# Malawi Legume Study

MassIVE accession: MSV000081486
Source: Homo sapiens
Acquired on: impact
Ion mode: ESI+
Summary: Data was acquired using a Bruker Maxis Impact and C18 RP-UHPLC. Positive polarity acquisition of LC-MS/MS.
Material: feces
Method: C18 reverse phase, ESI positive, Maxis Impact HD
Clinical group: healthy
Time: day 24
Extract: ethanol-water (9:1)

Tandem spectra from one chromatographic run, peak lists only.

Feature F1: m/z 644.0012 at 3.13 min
75.0438 [545]
130.1016 [590]
136.1086 [500]
137.0194 [590]
159.0087 [681]
161.0303 [749]
166.9526 [522]
203.0341 [500]
263.0264 [545]
263.0757 [522]
293.8917 [772]
295.0411 [704]
317.8226 [590]
320.8625 [795]
326.0793 [636]
337.8029 [590]
432.9030 [568]
455.9988 [522]
465.1413 [545]
485.1317 [522]
488.2747 [659]
513.2825 [727]
540.8030 [522]
558.1225 [545]
582.4557 [613]
631.3765 [568]
640.5249 [999]
641.2368 [772]

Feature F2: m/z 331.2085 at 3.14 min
104.9286 [76]
115.9794 [53]
143.9870 [74]
149.0589 [147]
155.0072 [62]
177.0334 [60]
204.9528 [44]
207.9289 [53]
248.0572 [58]
261.0884 [67]
262.9939 [64]
265.0850 [69]
265.1547 [44]
266.0993 [69]
267.0587 [83]
274.1056 [58]
281.9352 [99]
285.1418 [58]
286.9148 [55]
288.0018 [55]
291.1268 [64]
294.9788 [44]
305.0433 [58]
306.9699 [90]
311.2036 [46]
321.0367 [46]
321.1364 [81]
331.2110 [999]

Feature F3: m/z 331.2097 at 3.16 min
84.0427 [67]
105.0323 [42]
121.0169 [47]
122.0341 [42]
149.0588 [42]
195.0679 [42]
211.8714 [40]
225.9045 [36]
232.9298 [55]
233.1122 [55]
237.0259 [35]
238.9505 [49]
242.9621 [47]
249.2616 [29]
262.1581 [58]
263.9798 [42]
266.0544 [49]
268.8921 [35]
273.0688 [44]
283.9204 [29]
283.9869 [33]
286.9635 [51]
307.2185 [40]
321.7233 [62]
326.9789 [51]
329.1932 [142]
329.2262 [35]
331.2095 [999]

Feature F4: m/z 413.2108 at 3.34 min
103.0576 [251]
123.0434 [158]
131.0491 [512]
133.1003 [86]
160.0769 [168]
183.1021 [113]
189.0840 [82]
193.0533 [93]
197.1292 [103]
202.1259 [120]
209.9469 [120]
216.9718 [86]
219.1427 [96]
236.0024 [106]
247.0486 [103]
247.1248 [106]
265.1478 [103]
278.2744 [89]
285.1266 [103]
287.1410 [141]
297.1226 [141]
332.7855 [134]
333.0506 [110]
362.0099 [89]
371.0430 [110]
395.1958 [999]
396.1879 [199]
413.2087 [405]

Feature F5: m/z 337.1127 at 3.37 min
128.9829 [480]
159.0050 [403]
167.0059 [480]
196.0426 [423]
203.9961 [442]
218.0187 [403]
222.9027 [442]
228.8505 [461]
235.9295 [519]
244.0164 [691]
244.1044 [595]
252.0126 [519]
254.9612 [500]
256.9845 [788]
264.0499 [442]
278.9068 [480]
285.0981 [461]
297.1174 [423]
297.9940 [423]
305.2192 [749]
307.9462 [500]
309.1617 [557]
315.1193 [615]
319.1139 [519]
324.9143 [480]
327.0988 [442]
329.1763 [500]
331.2135 [999]

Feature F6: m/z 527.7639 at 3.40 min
127.0801 [43]
159.1162 [40]
163.0588 [38]
229.0972 [38]
255.1145 [49]
257.9509 [38]
266.0753 [43]
270.0658 [80]
313.1814 [38]
341.2456 [38]
341.3160 [47]
361.2239 [38]
366.2062 [47]
372.1935 [46]
373.1353 [38]
375.0651 [47]
407.8969 [41]
414.0728 [40]
414.3435 [59]
443.1803 [38]
467.0403 [38]
467.9050 [38]
474.0779 [46]
481.1539 [108]
518.7582 [47]
519.4342 [38]
519.7612 [49]
527.7654 [999]

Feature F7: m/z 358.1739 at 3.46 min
81.0708 [112]
119.0874 [76]
139.0125 [86]
161.0304 [110]
189.0925 [70]
191.0435 [70]
197.0446 [115]
199.9586 [89]
237.0281 [91]
242.0538 [102]
243.0626 [94]
248.0550 [73]
257.0775 [102]
274.0761 [91]
279.0380 [107]
281.0476 [89]
286.0851 [94]
313.1579 [83]
316.2550 [81]
317.0826 [83]
317.9625 [89]
321.0273 [104]
336.1123 [73]
339.1998 [91]
339.2244 [110]
344.1191 [86]
356.0576 [76]
358.1730 [999]

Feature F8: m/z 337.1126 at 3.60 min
111.0426 [122]
125.0828 [536]
126.0912 [331]
135.0785 [98]
199.0959 [141]
202.0407 [137]
214.1116 [127]
227.1190 [127]
239.0842 [127]
250.0392 [117]
262.7245 [141]
264.9901 [156]
279.3322 [161]
280.8439 [132]
295.1055 [112]
296.0178 [205]
305.1049 [102]
313.9882 [102]
315.2257 [112]
316.0601 [122]
316.8072 [117]
318.7585 [146]
318.9777 [117]
319.1713 [141]
321.0629 [141]
324.1435 [999]
326.1372 [141]
327.0962 [112]

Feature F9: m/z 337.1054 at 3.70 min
110.0484 [77]
125.0815 [90]
126.0945 [211]
153.1190 [74]
174.9196 [102]
203.0160 [80]
209.0774 [86]
228.9893 [90]
239.2579 [99]
240.9194 [115]
244.8638 [125]
255.0940 [86]
258.9000 [90]
269.0953 [86]
271.1311 [93]
276.0898 [102]
279.9632 [106]
281.9148 [93]
285.1537 [112]
289.1223 [90]
290.8962 [173]
301.1220 [96]
312.1098 [128]
313.0855 [80]
315.0965 [115]
324.1340 [227]
335.1851 [173]
337.1078 [999]

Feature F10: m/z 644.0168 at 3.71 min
118.0545 [56]
131.0713 [51]
145.0473 [54]
242.1402 [56]
271.1437 [51]
274.0754 [86]
288.9882 [56]
292.9333 [54]
294.1817 [64]
299.1346 [51]
317.1547 [76]
335.9034 [56]
336.9858 [78]
341.1642 [56]
486.8156 [76]
496.5710 [73]
523.2272 [61]
526.6718 [56]
530.0311 [59]
549.8820 [130]
550.4807 [64]
554.2757 [59]
568.0861 [76]
582.0273 [61]
592.7641 [86]
621.3862 [76]
634.1280 [64]
644.0104 [999]

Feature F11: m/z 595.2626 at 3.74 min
164.0469 [39]
210.1138 [81]
223.1262 [46]
255.1487 [50]
256.9794 [58]
269.1274 [41]
300.9394 [45]
302.9811 [46]
303.1868 [46]
331.1466 [39]
343.1661 [999]
344.1697 [728]
345.1688 [126]
346.1845 [59]
366.8526 [42]
370.8027 [41]
375.0677 [42]
388.1496 [47]
466.2348 [43]
467.2365 [83]
470.1858 [102]
502.4019 [39]
558.2515 [39]
590.7614 [43]
591.3057 [60]
591.3383 [79]
592.3188 [963]
593.3209 [177]

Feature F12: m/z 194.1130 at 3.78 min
81.0682 [212]
99.9837 [212]
107.0498 [185]
118.9541 [185]
132.9060 [238]
135.0448 [999]
147.0426 [179]
161.0303 [238]
162.0525 [152]
163.0906 [119]
169.9787 [165]
170.9618 [238]
177.0736 [159]
182.9998 [159]

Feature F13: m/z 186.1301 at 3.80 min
75.0238 [97]
93.0289 [69]
107.0497 [85]
109.0977 [51]
119.9690 [66]
121.0668 [72]
125.9862 [60]
131.0810 [78]
144.9828 [115]
145.1028 [148]
162.0066 [81]
162.8662 [72]
163.0065 [60]
163.0930 [91]
163.1138 [999]
163.9401 [60]
179.9763 [63]
181.0159 [121]
181.1267 [178]
181.9466 [118]
182.1246 [54]
186.1333 [157]

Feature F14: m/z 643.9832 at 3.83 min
238.0697 [489]
272.9413 [489]
364.0936 [652]
373.3996 [530]
374.9452 [693]
377.1480 [489]
378.0637 [693]
386.6717 [509]
405.9503 [489]
423.9653 [530]
471.0273 [713]
484.7573 [571]
508.2607 [509]
516.0306 [632]
518.8805 [509]
520.5580 [509]
541.3006 [530]
542.1789 [530]
564.2897 [530]
564.8961 [509]
577.2175 [550]
598.3085 [571]
599.6254 [530]
602.0385 [999]
602.8790 [652]
626.9819 [550]
641.0014 [612]
641.6238 [754]

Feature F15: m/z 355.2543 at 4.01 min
119.0867 [113]
121.0989 [82]
147.1230 [59]
155.0647 [56]
161.1305 [93]
164.0222 [74]
199.0827 [76]
201.1306 [54]
207.1442 [69]
215.1822 [80]
223.0719 [54]
235.1630 [52]
244.9413 [56]
247.0213 [56]
260.1746 [67]
271.2001 [59]
281.0948 [69]
285.1829 [56]
287.1169 [80]
297.1851 [69]
303.1776 [54]
305.1378 [56]
306.9050 [87]
313.3466 [74]
338.2457 [56]
347.0084 [63]
351.8629 [61]
355.2591 [999]

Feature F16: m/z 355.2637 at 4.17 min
93.0729 [60]
109.1020 [76]
135.1171 [87]
145.1001 [82]
147.1149 [91]
159.1151 [102]
161.1231 [104]
163.1113 [117]
166.0883 [74]
175.1508 [56]
185.1330 [56]
207.0316 [56]
207.1324 [67]
211.1492 [71]
215.1742 [110]
230.9160 [80]
240.2032 [61]
245.1543 [63]
247.1816 [93]
251.0556 [82]
287.9713 [73]
299.2043 [71]
311.2439 [63]
319.1354 [63]
319.2467 [76]
327.3088 [56]
337.2457 [56]
355.2599 [999]

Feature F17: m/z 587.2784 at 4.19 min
217.1045 [162]
269.1253 [178]
331.1612 [255]
343.1296 [202]
343.1663 [999]
344.1686 [166]
345.1829 [174]
346.1787 [178]
360.0182 [154]
360.2079 [154]
390.1845 [170]
402.1761 [150]
404.2006 [202]
405.2013 [239]
406.2012 [154]
415.3555 [150]
418.2188 [150]
419.2265 [190]
421.1040 [154]
462.2016 [445]
463.2147 [623]
464.2138 [514]
465.2299 [222]
467.2328 [222]
505.0201 [154]
556.7709 [150]
568.2083 [174]
585.3119 [259]

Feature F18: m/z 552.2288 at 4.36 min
212.0863 [107]
219.0691 [93]
233.0885 [140]
262.2261 [96]
265.1010 [88]
279.2042 [115]
287.1017 [88]
376.1295 [99]
395.2236 [361]
408.1777 [99]
413.2356 [630]
414.2478 [200]
416.1423 [90]
431.2498 [134]
437.4915 [112]
449.2620 [183]
463.7979 [93]
493.1959 [318]
508.9678 [96]
511.2144 [137]
511.9520 [110]
512.2125 [145]
524.1058 [96]
525.2846 [93]
529.1680 [126]
529.2114 [999]
530.2231 [142]
531.2034 [140]

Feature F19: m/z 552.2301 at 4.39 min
159.0961 [66]
201.1684 [62]
207.0564 [70]
243.2169 [76]
273.0698 [62]
316.1266 [62]
325.2263 [66]
349.0628 [74]
366.1802 [64]
395.2267 [263]
396.1628 [58]
413.2386 [294]
431.2497 [80]
432.2488 [125]
435.1256 [58]
435.2084 [56]
436.5023 [56]
493.1966 [206]
494.2085 [74]
505.0626 [72]
511.2053 [364]
512.2086 [140]
516.0208 [56]
527.0730 [56]
529.2106 [999]
530.2167 [333]
531.2144 [132]
534.0460 [64]

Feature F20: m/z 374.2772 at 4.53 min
119.0852 [26]
131.0855 [25]
133.1009 [24]
145.1007 [59]
147.1162 [25]
157.1009 [28]
159.1163 [61]
171.1164 [30]
183.1167 [23]
185.1329 [40]
197.1326 [21]
199.1485 [55]
211.1488 [22]
213.1637 [59]
227.1436 [26]
227.1794 [49]
239.1794 [93]
245.1537 [81]
247.1701 [23]
254.2028 [69]
255.2079 [23]
273.1851 [38]
319.2417 [25]
337.2518 [56]
355.2632 [999]
356.2670 [290]
357.2705 [41]
374.2777 [92]

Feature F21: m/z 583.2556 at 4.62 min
124.0816 [82]
131.0046 [104]
151.0024 [110]
161.1413 [82]
174.0900 [110]
198.0945 [82]
209.0845 [107]
238.1133 [132]
242.1434 [82]
245.0070 [82]
253.1380 [101]
269.1265 [79]
279.1105 [82]
297.1249 [999]
299.1358 [98]
332.1382 [95]
385.1138 [79]
411.2266 [82]
435.4399 [104]
438.8296 [82]
450.1936 [91]
451.2018 [123]
465.2598 [88]
510.2370 [82]
554.2418 [91]
556.1868 [107]
581.2836 [82]
583.2491 [719]

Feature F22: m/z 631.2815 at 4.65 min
224.0598 [209]
228.0569 [137]
240.0525 [198]
242.0687 [127]
254.0732 [113]
282.1205 [110]
316.1380 [110]
329.1185 [383]
330.1141 [113]
346.1129 [137]
347.1284 [664]
348.1342 [267]
358.9657 [113]
359.1277 [222]
365.1422 [363]
382.1238 [127]
402.1490 [144]
452.1724 [157]
486.2041 [110]
495.1022 [147]
501.2311 [110]
507.1972 [137]
509.2213 [116]
523.4184 [130]
537.3101 [116]
580.2698 [106]
629.2837 [137]
631.2838 [999]

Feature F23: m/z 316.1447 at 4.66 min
78.0421 [55]
106.0371 [89]
138.0887 [89]
145.0475 [80]
149.0274 [55]
149.0579 [229]
163.1454 [59]
167.0913 [62]
172.9472 [59]
177.1617 [55]
178.0513 [98]
180.1020 [999]
180.1912 [66]
181.1084 [178]
182.1156 [71]
187.0757 [64]
204.0392 [57]
207.0482 [59]
214.0782 [57]
222.0413 [197]
224.0605 [55]
228.0603 [64]
240.0544 [137]
242.0687 [101]
255.2909 [75]
257.1224 [82]
258.0634 [183]
303.1739 [320]

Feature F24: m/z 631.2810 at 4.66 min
180.0981 [162]
196.0645 [89]
204.0334 [115]
222.0486 [149]
236.0598 [110]
240.0539 [97]
254.0588 [112]
272.0832 [112]
273.0802 [99]
303.1663 [136]
329.1233 [266]
330.1212 [99]
341.1262 [86]
345.1154 [141]
346.1269 [89]
347.1294 [670]
356.4354 [94]
359.0246 [94]
365.1390 [475]
366.1563 [130]
377.1394 [203]
383.1351 [146]
400.1327 [99]
402.1538 [125]
452.1872 [149]
506.2067 [156]
508.2190 [133]
631.2789 [999]

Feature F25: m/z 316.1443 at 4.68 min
120.0779 [77]
124.0775 [59]
126.0303 [61]
134.1043 [77]
138.0946 [71]
148.0602 [56]
149.0594 [418]
150.0228 [61]
167.0960 [67]
180.1039 [999]
181.1070 [113]
194.0375 [63]
196.0568 [65]
222.0464 [77]
223.0465 [105]
224.0613 [79]
231.1309 [59]
240.0562 [71]
242.0739 [73]
246.1346 [59]
256.0882 [77]
258.0778 [88]
281.2130 [59]
285.0795 [71]
303.1682 [199]
304.1662 [69]
305.1789 [71]
316.1418 [111]

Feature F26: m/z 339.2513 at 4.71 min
133.0943 [70]
134.9425 [57]
171.9719 [82]
178.1255 [79]
180.1027 [231]
180.9392 [117]
181.1052 [181]
205.0443 [117]
219.8675 [57]
224.9845 [73]
228.0656 [67]
235.0821 [108]
240.0530 [130]
240.8376 [76]
253.0959 [89]
257.8594 [57]
258.0347 [57]
271.0476 [76]
272.1457 [120]
279.9464 [70]
283.0132 [60]
303.1709 [130]
304.1716 [79]
329.1095 [82]
331.2074 [67]
337.0505 [155]
337.1064 [672]
339.2542 [999]

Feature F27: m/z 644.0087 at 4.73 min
136.9214 [90]
152.8969 [90]
162.1339 [90]
163.0341 [83]
169.0941 [83]
172.0709 [90]
177.0249 [79]
197.9990 [93]
211.2445 [79]
355.3560 [93]
440.1406 [86]
440.2506 [83]
440.3132 [93]
469.5319 [107]
521.7539 [96]
527.6442 [117]
531.0734 [96]
539.6397 [96]
555.2759 [172]
584.1041 [83]
588.5100 [83]
593.2750 [100]
596.8006 [124]
597.0176 [90]
604.0508 [90]
641.2139 [148]
641.5053 [83]
644.0148 [999]

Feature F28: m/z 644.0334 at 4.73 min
147.1123 [545]
175.0349 [636]
245.0123 [567]
258.9681 [749]
276.0674 [658]
349.1479 [567]
383.0349 [590]
392.9878 [840]
425.1321 [613]
429.7307 [681]
464.8771 [590]
465.5461 [772]
476.9812 [590]
479.3567 [545]
481.5001 [795]
484.8320 [545]
511.3382 [726]
517.5668 [999]
541.4102 [613]
541.5186 [772]
556.3259 [636]
564.2070 [704]
568.2069 [681]
578.1624 [636]
593.0466 [545]
601.0139 [704]
604.0561 [795]
622.0927 [613]

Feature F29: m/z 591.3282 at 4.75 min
96.0754 [46]
122.0596 [46]
124.0759 [121]
163.1507 [51]
164.0697 [136]
180.0787 [63]
180.1031 [999]
181.1050 [45]
265.2077 [46]
268.1128 [58]
269.0220 [45]
285.1658 [66]
291.1555 [45]
303.1711 [653]
304.1520 [52]
328.0898 [51]
343.1640 [234]
344.1736 [151]
396.8705 [48]
411.1906 [48]
411.2367 [48]
457.0696 [54]
462.7456 [46]
465.2415 [52]
468.2508 [242]
508.6676 [51]
545.0040 [49]
589.3017 [163]

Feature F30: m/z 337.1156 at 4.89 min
165.9233 [538]
180.0990 [666]
187.0225 [513]
198.9333 [564]
207.1023 [615]
214.9103 [513]
229.1124 [615]
231.0469 [564]
235.0370 [410]
240.8676 [410]
240.9079 [564]
266.9875 [820]
277.0602 [640]
284.1478 [538]
296.0740 [999]
299.1440 [589]
313.0924 [589]
314.9270 [794]
317.0187 [589]
319.1320 [564]
326.2102 [615]
330.0098 [513]
331.2106 [820]
335.2231 [436]
